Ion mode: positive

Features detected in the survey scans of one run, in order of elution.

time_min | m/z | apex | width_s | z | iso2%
15.91 | 1118.367 | 3.6e1 | 3 | - | -
15.91 | 788.563 | 3.6e1 | 6 | - | -
15.91 | 458.457 | 3.5e1 | 5 | - | -
15.92 | 542.433 | 1.2e2 | 4 | - | -
15.92 | 596.589 | 1.2e2 | 30 | - | -
15.92 | 628.559 | 1.1e2 | 4 | - | -
15.92 | 491.415 | 1.0e2 | 8 | - | -
15.92 | 338.336 | 6.6e1 | 3 | - | -
15.92 | 434.359 | 5.8e1 | 20 | - | -
15.92 | 469.444 | 5.6e1 | 5 | - | -
15.92 | 663.451 | 5.2e1 | 6 | - | -
15.92 | 367.302 | 4.7e1 | 2 | - | -
15.92 | 790.552 | 4.3e1 | 4 | - | -
15.93 | 547.486 | 1.2e2 | 5 | - | -
15.93 | 464.405 | 1.1e2 | 12 | - | -
15.93 | 465.394 | 9.8e1 | 3 | - | -
15.93 | 559.480 | 9.8e1 | 30 | - | -
15.93 | 557.445 | 9.8e1 | 9 | - | -
15.93 | 545.459 | 8.6e1 | 5 | - | -
15.93 | 473.357 | 7.8e1 | 7 | - | -
15.93 | 568.450 | 7.2e1 | 8 | - | -
15.93 | 682.604 | 6.7e1 | 7 | - | -
15.93 | 489.322 | 5.9e1 | 13 | - | -
15.93 | 442.426 | 4.4e1 | 7 | - | -
15.93 | 716.685 | 3.9e1 | 10 | - | -
15.94 | 445.310 | 1.2e2 | 9 | - | -
15.94 | 648.608 | 1.2e2 | 6 | - | -
15.94 | 541.536 | 9.4e1 | 19 | - | -
15.94 | 638.637 | 9.2e1 | 14 | - | -
15.94 | 619.577 | 9.1e1 | 5 | - | -
15.94 | 674.633 | 7.7e1 | 5 | - | -
15.94 | 672.612 | 7.5e1 | 9 | 1 | -
15.94 | 456.443 | 6.9e1 | 5 | - | -
15.94 | 273.161 | 6.0e1 | 6 | - | -
15.94 | 583.584 | 5.6e1 | 7 | - | -
15.94 | 617.447 | 4.6e1 | 3 | - | -
15.94 | 621.393 | 3.8e1 | 3 | - | -
15.95 | 632.580 | 1.4e2 | 12 | - | -
15.95 | 424.360 | 1.2e2 | 25 | - | -
15.95 | 335.272 | 1.2e2 | 42 | - | -
15.95 | 490.415 | 1.2e2 | 58 | - | -
15.95 | 603.538 | 1.1e2 | 22 | - | -
15.95 | 702.515 | 1.1e2 | 12 | - | -
15.95 | 595.575 | 9.7e1 | 11 | - | -
15.95 | 437.360 | 9.0e1 | 3 | - | -
15.95 | 483.447 | 8.5e1 | 5 | - | -
15.95 | 488.393 | 8.2e1 | 12 | - | -
15.95 | 439.379 | 7.7e1 | 19 | - | -
15.95 | 627.528 | 7.2e1 | 6 | - | -
15.95 | 686.629 | 6.4e1 | 11 | - | -
15.95 | 429.308 | 5.8e1 | 9 | - | -
15.95 | 514.505 | 5.5e1 | 5 | - | -
15.95 | 678.239 | 5.4e1 | 15 | - | -
15.95 | 685.509 | 5.2e1 | 6 | - | -
15.95 | 419.326 | 5.1e1 | 3 | - | -
15.95 | 352.296 | 5.0e1 | 15 | - | -
15.95 | 582.462 | 4.8e1 | 3 | - | -
15.95 | 472.371 | 4.6e1 | 8 | - | -
15.95 | 707.464 | 4.6e1 | 5 | - | -
15.95 | 716.671 | 4.1e1 | 3 | - | -
15.95 | 486.492 | 3.9e1 | 8 | - | -
15.95 | 834.583 | 3.9e1 | 4 | - | -
15.95 | 920.668 | 3.7e1 | 4 | - | -
15.95 | 718.689 | 3.7e1 | 11 | - | -
15.96 | 646.600 | 1.3e2 | 17 | - | -
15.96 | 656.551 | 1.3e2 | 6 | - | -
15.96 | 533.469 | 1.2e2 | 9 | - | -
15.96 | 490.426 | 9.8e1 | 7 | - | -
15.96 | 555.550 | 9.2e1 | 21 | - | -
15.96 | 499.393 | 7.9e1 | 4 | - | -
15.96 | 541.435 | 7.4e1 | 5 | - | -
15.96 | 500.505 | 3.9e1 | 4 | - | -
15.97 | 632.593 | 1.3e2 | 4 | - | -
15.97 | 561.501 | 1.2e2 | 3 | - | -
15.97 | 485.368 | 1.1e2 | 5 | - | -
15.97 | 470.452 | 9.2e1 | 19 | - | -
15.97 | 411.348 | 7.9e1 | 44 | - | -
15.97 | 313.231 | 7.6e1 | 20 | - | -
15.97 | 690.649 | 6.8e1 | 3 | - | -
15.97 | 455.341 | 6.4e1 | 4 | - | -
15.97 | 353.285 | 5.8e1 | 10 | - | -
15.97 | 751.493 | 4.8e1 | 4 | - | -
15.97 | 672.498 | 4.8e1 | 5 | - | -
15.97 | 438.371 | 1.4e2 | 8 | - | -
15.97 | 610.603 | 1.1e2 | 13 | - | -
15.97 | 662.629 | 1.1e2 | 12 | - | -
15.97 | 450.386 | 8.7e1 | 32 | - | -
15.97 | 595.586 | 8.4e1 | 4 | - | -
15.97 | 554.431 | 7.1e1 | 6 | - | -
15.97 | 619.427 | 6.6e1 | 5 | - | -
15.97 | 665.637 | 5.5e1 | 4 | - | -
15.97 | 408.923 | 4.7e1 | 9 | - | -
15.97 | 718.672 | 4.1e1 | 4 | - | -
15.98 | 642.550 | 1.1e2 | 5 | - | -
15.98 | 587.504 | 1.1e2 | 9 | - | -
15.98 | 569.566 | 8.9e1 | 8 | - | -
15.98 | 379.298 | 8.8e1 | 17 | - | -
15.98 | 609.585 | 8.6e1 | 7 | - | -
15.98 | 540.427 | 6.7e1 | 4 | - | -
15.98 | 419.321 | 5.7e1 | 6 | - | -
